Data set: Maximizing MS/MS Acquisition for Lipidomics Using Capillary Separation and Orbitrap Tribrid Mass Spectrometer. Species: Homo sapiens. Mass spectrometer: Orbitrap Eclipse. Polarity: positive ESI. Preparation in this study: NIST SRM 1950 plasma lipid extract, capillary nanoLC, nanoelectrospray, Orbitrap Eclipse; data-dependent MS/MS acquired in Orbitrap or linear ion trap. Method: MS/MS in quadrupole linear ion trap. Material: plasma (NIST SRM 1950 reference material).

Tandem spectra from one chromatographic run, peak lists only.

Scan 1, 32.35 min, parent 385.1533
• 72.9700 <27>
• 91.0240 <25>
• 95.0680 <14>
• 148.9810 <30>
• 151.0310 <18>
• 166.9590 <25>
• 221.1330 <33>
• 223.0790 <33>
• 225.0791 <78>
• 226.0600 <21>
• 227.0490 <100>
• 229.0441 <17>
• 238.9370 <36>
• 240.0590 <17>
• 241.0660 <54>
• 300.9420 <27>
• 331.0611 <20>
• 358.9341 <23>

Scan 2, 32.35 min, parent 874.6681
• 86.0210 <11>
• 125.0600 <4>
• 184.1070 <100>
• 185.0241 <5>
• 314.2761 <22>
• 464.3411 <6>
• 577.6140 <4>
• 691.5450 <20>
• 815.4980 <20>
• 815.8060 <10>

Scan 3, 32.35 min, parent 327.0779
• 56.9990 <9>
• 71.0070 <6>
• 72.9300 <7>
• 84.9840 <7>
• 91.0430 <10>
• 95.0180 <5>
• 98.9841 <21>
• 111.0930 <5>
• 221.0750 <88>
• 224.8051 <17>
• 225.1850 <26>
• 226.9611 <7>
• 233.1191 <5>
• 234.0810 <7>
• 238.1480 <6>
• 239.0771 <100>
• 252.0040 <5>

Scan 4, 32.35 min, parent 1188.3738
• 149.0860 <12>
• 166.9321 <29>
• 225.0270 <26>
• 239.0710 <19>
• 285.0110 <56>
• 298.7420 <18>
• 299.1580 <52>
• 325.3560 <10>
• 341.1671 <21>
• 344.8550 <9>
• 355.0220 <100>
• 358.9490 <40>
• 359.3411 <25>
• 371.0540 <15>
• 423.7641 <9>
• 429.1680 <26>
• 475.0450 <9>
• 667.5790 <9>

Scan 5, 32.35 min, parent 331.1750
• 54.9540 <8>
• 56.9200 <19>
• 68.9911 <8>
• 70.9900 <11>
• 80.9861 <9>
• 92.0580 <11>
• 97.1151 <7>
• 99.0011 <100>
• 108.1080 <16>
• 123.0300 <7>
• 146.9910 <7>
• 148.9760 <15>
• 163.1200 <8>
• 175.0061 <8>
• 177.0410 <19>
• 228.9480 <11>
• 270.9950 <9>
• 313.1830 <12>

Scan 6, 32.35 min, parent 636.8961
• 264.1320 <100>
• 264.8290 <22>
• 265.2770 <92>
• 337.2801 <30>
• 338.1790 <43>
• 339.2710 <29>
• 357.7000 <32>
• 401.7850 <38>
• 429.8990 <49>
• 471.6790 <44>
• 485.8911 <22>
• 512.7361 <22>
• 513.7730 <41>
• 539.9140 <35>
• 555.8570 <28>
• 602.6070 <37>
• 619.4060 <21>
• 619.7480 <24>

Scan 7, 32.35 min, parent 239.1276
• 54.9620 <16>
• 56.9240 <53>
• 73.0390 <35>
• 80.9610 <15>
• 82.9660 <16>
• 89.1000 <41>
• 91.0300 <62>
• 95.1260 <30>
• 104.9920 <47>
• 121.1151 <21>
• 123.0881 <25>
• 133.1260 <16>
• 136.9880 <20>
• 148.9621 <18>
• 163.0100 <19>
• 179.0951 <15>
• 197.1250 <14>
• 221.0320 <100>

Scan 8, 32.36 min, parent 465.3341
• 69.0981 <6>
• 71.0660 <9>
• 91.0910 <8>
• 121.0731 <6>
• 149.0410 <10>
• 166.9310 <5>
• 172.1420 <5>
• 300.7930 <6>
• 314.9190 <9>
• 360.0010 <10>
• 360.8830 <16>
• 361.2860 <7>
• 361.9810 <37>
• 362.3590 <7>
• 409.1590 <8>
• 431.6770 <7>
• 432.1550 <14>
• 465.3321 <100>

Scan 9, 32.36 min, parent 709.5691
• 183.9851 <5>
• 415.4790 <6>
• 431.4311 <8>
• 551.2050 <4>
• 551.5210 <4>
• 552.3760 <5>
• 597.5720 <79>
• 653.5140 <100>
• 664.4740 <7>
• 691.7341 <7>

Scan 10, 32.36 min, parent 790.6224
• 86.1161 <5>
• 184.1091 <100>
• 184.9980 <26>
• 186.0441 <11>

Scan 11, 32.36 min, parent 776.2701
• 146.9670 <39>
• 149.0690 <52>
• 184.0380 <100>
• 221.1750 <67>
• 223.0260 <53>
• 225.0361 <62>
• 226.9931 <62>
• 239.0260 <94>
• 240.0670 <52>
• 241.0690 <73>
• 297.0920 <43>
• 299.0050 <51>
• 300.1640 <36>
• 301.0980 <52>
• 510.9301 <43>
• 593.6210 <100>
• 652.6880 <42>
• 717.6420 <55>

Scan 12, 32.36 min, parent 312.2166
• 56.9240 <78>
• 71.0950 <12>
• 88.0551 <100>
• 91.0620 <15>
• 105.0420 <11>
• 147.1280 <16>
• 149.1570 <18>
• 160.9831 <14>
• 221.0370 <47>
• 222.0750 <46>
• 224.9930 <19>
• 226.0141 <21>
• 231.1410 <16>
• 239.0960 <26>
• 240.0970 <83>
• 249.1640 <47>
• 267.2330 <27>
• 277.1220 <13>

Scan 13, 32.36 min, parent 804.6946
• 86.0670 <16>
• 147.0121 <21>
• 184.0880 <63>
• 185.0421 <13>
• 186.0500 <7>
• 313.2120 <7>
• 599.5460 <12>
• 621.5081 <100>
• 745.6000 <34>

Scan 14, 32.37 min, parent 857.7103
• 86.1111 <8>
• 183.8220 <9>
• 184.1570 <100>
• 185.0260 <17>
• 186.0931 <12>
• 674.5291 <17>
• 798.3920 <4>

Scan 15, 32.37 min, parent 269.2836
• 54.9491 <37>
• 57.0280 <11>
• 69.0071 <8>
• 81.0871 <8>
• 83.0900 <6>
• 85.0170 <5>
• 94.9860 <6>
• 97.1180 <6>
• 99.0630 <100>
• 125.0821 <5>
• 195.2140 <5>

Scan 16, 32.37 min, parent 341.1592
• 56.9921 <63>
• 66.9501 <11>
• 69.0320 <10>
• 70.9731 <34>
• 73.0051 <96>
• 80.9780 <20>
• 83.1061 <13>
• 85.0851 <27>
• 88.0390 <13>
• 91.0431 <87>
• 95.0910 <26>
• 97.0331 <12>
• 99.0110 <100>
• 109.1210 <15>
• 111.1110 <10>
• 123.0871 <11>
• 285.3400 <9>
• 324.9431 <28>

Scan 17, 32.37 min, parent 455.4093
• 56.9950 <20>
• 68.9220 <7>
• 71.0550 <19>
• 83.0520 <9>
• 84.0250 <7>
• 95.1181 <7>
• 97.0570 <11>
• 100.9970 <8>
• 135.1061 <7>
• 149.1120 <19>
• 167.0920 <16>
• 195.1201 <9>
• 202.0211 <11>
• 231.0990 <100>
• 355.8610 <13>
• 357.6641 <10>
• 385.6730 <8>
• 439.1611 <8>

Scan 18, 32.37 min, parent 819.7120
• 86.0570 <5>
• 184.0450 <100>
• 185.0870 <21>
• 186.0690 <16>
• 636.5430 <9>
• 760.6130 <21>
• 819.7140 <13>

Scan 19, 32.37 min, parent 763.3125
• 86.0930 <4>
• 184.0670 <100>
• 185.0150 <27>
• 186.0630 <20>
• 286.2670 <12>

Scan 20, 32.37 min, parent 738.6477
• 184.0090 <100>
• 185.0441 <24>
• 186.1000 <12>
• 599.4490 <15>
• 722.6461 <5>

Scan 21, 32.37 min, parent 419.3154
• 56.9260 <47>
• 58.0310 <23>
• 72.1060 <31>
• 81.0301 <16>
• 85.0410 <52>
• 85.9810 <22>
• 97.1240 <21>
• 123.0571 <25>
• 148.9550 <59>
• 150.0020 <55>
• 150.8660 <35>
• 163.0821 <25>
• 171.1060 <100>
• 172.0710 <79>
• 175.2031 <15>
• 361.2401 <25>
• 375.2461 <15>
• 403.2440 <39>

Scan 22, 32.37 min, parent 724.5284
• 71.0321 <16>
• 80.9350 <22>
• 91.0940 <16>
• 100.0950 <17>
• 102.1160 <34>
• 119.0740 <16>
• 129.0811 <14>
• 146.8310 <26>
• 361.1970 <90>
• 364.2130 <65>
• 394.4150 <100>
• 420.2081 <17>
• 468.1701 <14>
• 541.5911 <17>
• 578.5040 <49>
• 600.4760 <86>
• 665.3480 <38>
• 668.7761 <20>

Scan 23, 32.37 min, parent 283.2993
• 54.8921 <11>
• 88.0760 <37>
• 142.0571 <100>

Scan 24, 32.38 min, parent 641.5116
• 71.0210 <4>
• 94.9790 <4>
• 97.1300 <6>
• 313.3430 <9>
• 314.2661 <11>
• 339.3781 <22>
• 340.3780 <25>
• 341.4011 <24>
• 342.3281 <25>
• 367.2530 <8>
• 368.3570 <10>
• 606.5950 <100>
• 623.5180 <4>

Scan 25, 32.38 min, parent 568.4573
• 81.0170 <7>
• 85.0150 <5>
• 104.0820 <5>
• 109.1081 <5>
• 123.0951 <13>
• 184.1230 <18>
• 311.2121 <19>
• 326.3120 <7>
• 328.3400 <4>
• 368.2810 <96>
• 369.1681 <5>
• 394.2641 <10>
• 426.7190 <4>
• 467.8080 <4>
• 526.6551 <8>
• 550.1301 <8>
• 550.5760 <12>
• 568.4551 <100>

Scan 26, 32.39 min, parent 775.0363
• 148.9581 <34>
• 184.0040 <32>
• 221.1600 <59>
• 222.1800 <36>
• 225.0040 <69>
• 225.9971 <36>
• 227.0420 <44>
• 239.0360 <100>
• 240.0970 <62>
• 241.0580 <35>
• 295.2210 <32>
• 299.0190 <50>
• 300.0360 <36>
• 301.0041 <31>
• 314.2661 <60>
• 315.3130 <97>
• 509.8250 <42>
• 577.9230 <34>

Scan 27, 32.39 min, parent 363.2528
• 57.0620 <53>
• 71.0541 <5>
• 81.0681 <5>
• 83.0141 <5>
• 107.1390 <5>
• 111.1191 <4>
• 119.1241 <4>
• 123.1040 <7>
• 149.0531 <100>
• 195.0760 <5>
• 201.9820 <7>
• 250.8180 <11>
• 251.1400 <13>
• 307.1230 <7>
• 363.2530 <38>

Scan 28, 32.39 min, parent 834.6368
• 184.0800 <100>
• 651.5950 <16>
• 775.5621 <7>

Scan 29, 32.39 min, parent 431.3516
• 56.9401 <20>
• 70.9910 <15>
• 72.9731 <12>
• 85.0320 <11>
• 109.0580 <13>
• 119.0670 <13>
• 151.0430 <14>
• 165.0150 <21>
• 167.0680 <100>
• 179.0480 <11>
• 193.1150 <13>
• 203.0550 <20>
• 205.1060 <21>
• 207.0110 <24>
• 221.1820 <21>
• 360.8680 <26>
• 361.3070 <19>
• 413.2120 <12>

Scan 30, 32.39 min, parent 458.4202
• 56.9500 <8>
• 85.0091 <6>
• 88.0900 <8>
• 89.1210 <8>
• 109.1200 <18>
• 111.0210 <6>
• 127.0270 <100>
• 139.1180 <6>
• 153.0171 <17>
• 181.0360 <49>
• 185.0050 <9>
• 199.0520 <23>
• 203.0840 <53>
• 209.1360 <7>
• 308.3300 <59>
• 315.1151 <10>
• 358.3461 <9>
• 402.3260 <10>

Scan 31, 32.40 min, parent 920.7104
• 86.1130 <9>
• 184.0320 <100>
• 185.1400 <25>
• 186.0911 <7>
• 605.4211 <6>
• 654.6290 <42>
• 663.6910 <6>
• 778.5421 <38>
• 778.9550 <14>
• 837.7740 <47>

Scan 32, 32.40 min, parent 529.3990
• 86.0550 <6>
• 102.1360 <14>
• 103.0220 <4>
• 104.1391 <68>
• 184.0280 <100>
• 511.4410 <18>

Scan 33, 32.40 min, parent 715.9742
• 356.7701 <26>
• 384.7190 <72>
• 399.7891 <26>
• 400.9151 <15>
• 426.7600 <92>
• 441.8871 <36>
• 468.8510 <60>
• 483.8061 <44>
• 495.9011 <12>
• 510.9200 <100>
• 514.8020 <40>
• 543.0250 <33>
• 563.9710 <14>
• 564.8920 <16>
• 578.9890 <52>
• 591.9520 <25>
• 606.0180 <37>
• 715.9650 <16>

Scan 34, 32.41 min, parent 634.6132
• 250.1600 <22>
• 262.2950 <100>
• 264.2530 <27>
• 267.2660 <28>
• 280.2310 <15>
• 337.2931 <20>
• 384.6520 <22>
• 385.0580 <11>
• 399.7270 <14>
• 426.7451 <36>
• 441.8270 <15>
• 468.9360 <40>
• 483.9040 <15>
• 510.8921 <28>
• 525.9740 <12>
• 553.0030 <29>
• 578.5100 <12>
• 616.7001 <44>

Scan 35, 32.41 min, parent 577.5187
• 66.9880 <22>
• 68.8841 <58>
• 71.0180 <52>
• 81.0620 <100>
• 83.0560 <54>
• 85.0291 <31>
• 97.0710 <59>
• 111.1101 <30>
• 121.0690 <39>
• 123.1300 <38>
• 135.0580 <53>
• 137.1580 <18>
• 221.2560 <13>
• 236.1830 <13>
• 264.1771 <19>
• 265.1870 <52>
• 477.1920 <12>
• 535.8931 <18>

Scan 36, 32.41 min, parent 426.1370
• 57.0030 <7>
• 59.0470 <6>
• 70.9630 <7>
• 85.0290 <8>
• 95.0291 <8>
• 100.0470 <8>
• 101.1171 <19>
• 155.0140 <6>
• 184.1670 <10>
• 229.0120 <29>
• 270.9930 <11>
• 311.2980 <7>
• 353.3620 <6>
• 355.6960 <100>
• 356.1870 <10>
• 370.1100 <6>
• 383.8790 <21>
• 409.3791 <9>

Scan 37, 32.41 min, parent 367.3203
• 55.0070 <5>
• 56.9511 <20>
• 59.0111 <13>
• 66.9850 <5>
• 68.9921 <11>
• 71.0690 <7>
• 83.0320 <17>
• 95.0601 <13>
• 109.1100 <7>
• 111.1210 <7>
• 121.0890 <7>
• 135.0740 <7>
• 197.0850 <100>
• 311.0890 <4>
• 349.2630 <8>

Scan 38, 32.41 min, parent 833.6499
• 86.0910 <14>
• 146.9401 <19>
• 184.0950 <72>
• 185.1240 <10>
• 628.6240 <7>
• 649.5491 <10>
• 650.5970 <100>
• 651.0991 <8>
• 774.5770 <49>

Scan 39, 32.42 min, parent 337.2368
• 56.9691 <79>
• 59.0090 <35>
• 69.0650 <39>
• 80.9791 <65>
• 82.9660 <38>
• 87.0520 <39>
• 95.0750 <100>
• 97.0060 <44>
• 109.0720 <50>
• 137.0830 <32>
• 147.1680 <31>
• 175.0110 <32>
• 221.2030 <90>
• 248.9280 <48>
• 249.2390 <39>
• 277.2670 <82>
• 280.9971 <39>
• 319.0800 <42>

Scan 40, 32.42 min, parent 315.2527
• 54.9361 <11>
• 57.0210 <29>
• 68.9481 <14>
• 71.0181 <29>
• 81.0880 <21>
• 82.9531 <5>
• 91.0730 <14>
• 92.0210 <10>
• 93.0950 <13>
• 111.0930 <11>
• 121.1240 <55>
• 139.0910 <100>
• 149.0551 <15>
• 157.0161 <6>
• 185.0480 <24>
• 203.0360 <94>
• 225.0220 <7>
• 226.1801 <10>

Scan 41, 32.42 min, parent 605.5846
• 66.9721 <7>
• 68.9641 <7>
• 71.0981 <9>
• 81.0321 <12>
• 83.0291 <11>
• 85.0971 <7>
• 95.0661 <16>
• 97.0940 <11>
• 109.0950 <11>
• 121.1161 <6>
• 123.1151 <6>
• 135.1040 <5>
• 247.2171 <4>
• 267.2240 <5>
• 299.2461 <23>
• 346.3800 <26>
• 570.5801 <22>
• 605.5900 <100>

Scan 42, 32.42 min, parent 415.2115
• 73.0350 <5>
• 111.0180 <5>
• 119.1121 <100>
• 120.0340 <53>
• 129.1120 <6>
• 345.9510 <7>

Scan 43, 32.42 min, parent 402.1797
• 73.0411 <11>
• 91.0390 <10>
• 99.0500 <100>
• 100.0291 <30>
• 128.9970 <10>
• 148.8510 <12>
• 167.9680 <10>
• 171.0700 <20>
• 185.0661 <11>
• 221.1160 <19>
• 222.0681 <24>
• 225.0580 <32>
• 226.0571 <54>
• 239.1180 <26>
• 240.0410 <28>
• 295.1120 <14>
• 296.2180 <41>
• 299.9810 <15>

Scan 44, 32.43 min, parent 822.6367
• 86.0780 <5>
• 184.0531 <100>
• 185.0960 <5>
• 639.5000 <12>
• 763.5900 <9>

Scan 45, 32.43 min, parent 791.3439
• 86.1160 <5>
• 183.9740 <100>
• 264.2870 <8>
• 651.4400 <5>
• 733.5680 <5>
• 775.3730 <4>

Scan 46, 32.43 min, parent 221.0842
• 56.9841 <6>
• 73.0301 <17>
• 74.9770 <8>
• 82.9590 <4>
• 91.0530 <19>
• 93.0370 <10>
• 121.0921 <4>
• 149.0020 <100>
• 177.0000 <6>
• 208.9200 <7>

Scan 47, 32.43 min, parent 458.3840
• 70.0491 <5>
• 74.0051 <7>
• 88.0410 <17>
• 109.0930 <20>
• 121.1340 <7>
• 127.0510 <100>
• 134.9980 <5>
• 139.1850 <6>
• 153.0920 <10>
• 181.1210 <29>
• 184.9980 <16>
• 198.9820 <19>
• 202.2030 <11>
• 203.1290 <38>
• 308.3510 <47>
• 315.1891 <21>
• 316.2400 <6>
• 387.3371 <5>

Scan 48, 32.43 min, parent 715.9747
• 385.9241 <37>
• 400.7760 <31>
• 426.9011 <36>
• 427.7910 <64>
• 428.1260 <22>
• 442.7321 <36>
• 468.9500 <27>
• 469.9600 <66>
• 484.8430 <21>
• 511.0121 <26>
• 511.9601 <100>
• 537.8210 <21>
• 543.9471 <32>
• 564.9220 <22>
• 566.0131 <19>
• 580.0081 <71>
• 592.9930 <33>
• 607.0211 <58>

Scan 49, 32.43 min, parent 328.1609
• 56.9300 <10>
• 73.0210 <8>
• 81.0380 <4>
• 91.0301 <6>
• 98.8970 <22>
• 152.9571 <6>
• 153.9280 <8>
• 221.0571 <84>
• 225.1070 <36>
• 227.0370 <4>
• 233.9570 <5>
• 238.2210 <5>
• 239.0450 <100>
• 251.9411 <5>
• 310.0820 <4>

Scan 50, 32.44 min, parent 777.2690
• 184.1190 <57>
• 223.0460 <34>
• 227.0780 <52>
• 239.0940 <30>
• 240.0250 <32>
• 241.0950 <48>
• 300.2080 <34>
• 385.7020 <30>
• 427.7930 <48>
• 469.8100 <68>
• 511.9280 <100>
• 515.8320 <33>
• 579.9350 <59>
• 594.5120 <48>
• 607.0720 <46>
• 653.6480 <36>
• 717.0430 <68>
• 718.5680 <33>

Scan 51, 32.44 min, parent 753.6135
• 184.0760 <100>
• 185.0670 <30>
• 186.0170 <13>
• 570.5610 <8>

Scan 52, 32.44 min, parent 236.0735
• 55.9030 <7>
• 57.9570 <8>
• 76.9751 <11>
• 95.0230 <31>
• 101.9641 <7>
• 104.0870 <13>
• 105.0850 <8>
• 140.9670 <39>
• 159.0150 <6>
• 179.0671 <8>
• 180.0791 <23>
• 218.9620 <100>

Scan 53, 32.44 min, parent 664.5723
• 395.2500 <6>
• 439.2281 <8>
• 440.2640 <17>
• 495.3260 <41>
• 496.3210 <100>
• 498.8170 <4>
• 513.8800 <5>
• 540.8730 <8>
• 551.4080 <24>
• 552.4041 <86>
• 607.4120 <5>
• 608.4041 <55>
• 622.8931 <4>
• 647.6061 <18>

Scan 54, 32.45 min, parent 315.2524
• 54.9790 <26>
• 56.9691 <57>
• 69.0360 <31>
• 71.0881 <53>
• 81.0700 <52>
• 95.1260 <26>
• 97.0960 <25>
• 102.0770 <46>
• 121.0781 <37>
• 122.0850 <36>
• 139.0670 <65>
• 140.0470 <100>
• 159.0720 <24>
• 167.0371 <23>
• 186.0191 <25>
• 203.1660 <63>
• 204.1270 <47>
• 216.0430 <64>

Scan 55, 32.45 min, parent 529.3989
• 86.0740 <8>
• 102.0890 <10>
• 104.1000 <77>
• 105.0930 <19>
• 184.0220 <100>
• 185.0300 <36>
• 369.3680 <24>
• 512.3670 <18>
• 512.7631 <5>
• 513.4370 <5>

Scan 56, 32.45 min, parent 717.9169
• 184.0741 <100>
• 386.6960 <41>
• 428.8190 <27>
• 469.9880 <20>
• 470.7820 <13>
• 479.9550 <10>
• 485.0590 <11>
• 485.7570 <12>
• 512.9290 <52>
• 517.0081 <11>
• 538.9570 <11>
• 545.0400 <19>
• 551.7080 <10>
• 580.9100 <22>
• 593.8051 <14>
• 607.9011 <20>
• 658.0280 <12>
• 699.7731 <12>

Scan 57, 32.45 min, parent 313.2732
• 54.9070 <28>
• 56.9970 <15>
• 71.0720 <7>
• 81.0270 <16>
• 85.0990 <5>
• 91.1060 <100>
• 92.0741 <61>
• 95.0450 <4>
• 99.0200 <4>
• 148.9870 <37>
• 150.0150 <29>
• 225.0460 <37>

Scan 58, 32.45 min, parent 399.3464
• 57.0031 <83>
• 71.0301 <58>
• 83.1120 <24>
• 88.0650 <53>
• 101.1001 <42>
• 102.0560 <29>
• 111.0260 <51>
• 129.1010 <46>
• 147.0740 <34>
• 199.0830 <29>
• 239.1410 <42>
• 249.1380 <73>
• 267.1981 <100>
• 277.2940 <72>
• 295.2690 <49>
• 356.7581 <58>
• 358.8701 <46>
• 372.6880 <74>

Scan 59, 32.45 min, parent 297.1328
• 54.8951 <20>
• 69.0660 <25>
• 71.0461 <18>
• 72.9360 <28>
• 81.0530 <19>
• 85.0340 <13>
• 90.9351 <14>
• 93.0230 <12>
• 95.0871 <13>
• 109.1310 <9>
• 111.0530 <10>
• 123.0851 <12>
• 225.0080 <40>
• 226.1880 <13>
• 227.0150 <100>
• 229.0650 <12>
• 281.0630 <18>
• 283.0610 <22>

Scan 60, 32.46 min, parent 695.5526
• 387.2440 <4>
• 485.6611 <6>
• 511.7870 <6>
• 527.4200 <10>
• 552.5000 <6>
• 553.9260 <10>
• 583.4700 <60>
• 585.8340 <7>
• 608.3600 <5>
• 639.1561 <5>
• 639.5980 <100>
• 640.2740 <5>

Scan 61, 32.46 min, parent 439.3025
• 56.9220 <6>
• 327.0670 <93>
• 379.1420 <6>
• 383.1041 <100>
• 439.3070 <83>

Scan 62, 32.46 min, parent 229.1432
• 55.0360 <16>
• 57.0020 <7>
• 66.9800 <5>
• 69.0030 <22>
• 70.9991 <6>
• 73.0060 <5>
• 88.0260 <14>
• 95.0981 <7>
• 100.0591 <100>
• 105.0300 <5>
• 107.9761 <12>
• 109.1280 <4>
• 114.1230 <17>
• 115.0520 <11>
• 123.0730 <6>
• 142.0981 <5>
• 150.9880 <8>
• 173.0001 <4>

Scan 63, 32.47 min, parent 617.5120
• 95.0690 <12>
• 251.2080 <14>
• 262.2810 <100>
• 263.2291 <100>
• 280.2650 <18>
• 313.1990 <13>
• 314.2861 <13>
• 315.3501 <23>
• 316.1691 <19>
• 342.4200 <14>
• 343.2191 <24>
• 385.9090 <12>
• 400.7170 <21>
• 427.6711 <25>
• 469.9460 <19>
• 484.9781 <12>
• 582.5320 <47>
• 599.4720 <31>

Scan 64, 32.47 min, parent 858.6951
• 86.1121 <6>
• 184.0031 <100>
• 185.0430 <12>
• 676.5150 <11>

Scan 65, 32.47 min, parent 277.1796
• 42.9150 <19>
• 54.9061 <19>
• 56.9771 <66>
• 60.0690 <19>
• 68.9230 <18>
• 95.0770 <21>
• 109.1340 <24>
• 121.0640 <24>
• 123.0470 <20>
• 160.9750 <20>
• 162.9560 <25>
• 176.1800 <29>
• 204.0740 <26>
• 217.9590 <21>
• 222.1320 <57>
• 236.2050 <100>
• 260.1630 <27>
• 261.1070 <18>

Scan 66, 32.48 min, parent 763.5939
• 184.0750 <100>
• 185.0341 <32>
• 186.0150 <17>
• 286.2440 <5>

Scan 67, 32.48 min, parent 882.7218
• 86.0331 <6>
• 184.1281 <100>
• 185.0630 <24>
• 186.0611 <6>

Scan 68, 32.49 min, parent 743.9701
• 184.1050 <55>
• 185.2110 <13>
• 412.6711 <35>
• 427.8240 <17>
• 454.8990 <41>
• 468.8460 <13>
• 469.8130 <26>
• 483.8641 <10>
• 496.8100 <23>
• 497.2210 <14>
• 510.9810 <13>
• 511.8580 <57>
• 525.9440 <10>
• 536.7690 <11>
• 538.9010 <100>
• 578.6661 <11>
• 620.6111 <33>
• 621.0750 <38>

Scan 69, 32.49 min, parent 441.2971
• 56.9410 <7>
• 69.0680 <9>
• 81.0930 <7>
• 95.1321 <12>
• 99.0070 <100>
• 111.1050 <8>
• 120.9941 <7>
• 153.0740 <10>
• 158.9751 <18>
• 181.1111 <15>
• 199.1540 <8>
• 265.2240 <14>
• 315.1270 <9>
• 329.0651 <11>
• 341.2780 <8>
• 352.1140 <36>
• 381.3220 <15>
• 385.0160 <7>

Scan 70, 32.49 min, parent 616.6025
• 250.1900 <19>
• 262.2331 <100>
• 264.2870 <9>
• 313.2021 <16>
• 314.3350 <28>
• 315.2690 <21>
• 341.3100 <14>
• 342.2430 <24>
• 343.2931 <22>
• 356.7740 <27>
• 384.7190 <57>
• 426.8510 <42>
• 468.9000 <35>
• 483.7160 <8>
• 510.9081 <26>
• 525.9610 <11>
• 552.9360 <19>
• 581.5811 <48>

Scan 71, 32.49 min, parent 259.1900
• 54.9640 <19>
• 56.9730 <42>
• 68.9410 <20>
• 81.1130 <17>
• 100.9250 <28>
• 108.9991 <18>
• 110.9610 <43>
• 121.0300 <22>
• 123.0110 <42>
• 128.8410 <18>
• 161.0120 <19>
• 175.1470 <15>
• 189.0851 <20>
• 199.0981 <17>
• 217.1510 <30>
• 231.1690 <19>
• 241.1530 <26>
• 259.1890 <100>

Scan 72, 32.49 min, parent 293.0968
• 57.0280 <9>
• 58.9801 <9>
• 71.0160 <7>
• 85.0620 <4>
• 95.1101 <11>
• 101.0350 <71>
• 109.0621 <9>
• 121.1151 <5>
• 123.0360 <100>
• 148.9921 <27>
• 191.0700 <5>
• 197.0100 <9>
• 209.1740 <4>
• 233.1790 <4>
• 237.1061 <7>
• 247.0781 <4>
• 275.1960 <6>

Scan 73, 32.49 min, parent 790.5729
• 86.0840 <6>
• 184.0361 <100>
• 185.0591 <22>
• 186.0890 <11>
• 731.5200 <6>

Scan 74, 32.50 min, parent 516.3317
• 56.9740 <4>
• 85.0281 <9>
• 102.0651 <100>
• 119.0370 <23>
• 327.3000 <18>
• 355.2730 <41>
• 443.4311 <5>
• 451.4831 <5>
• 460.2290 <8>
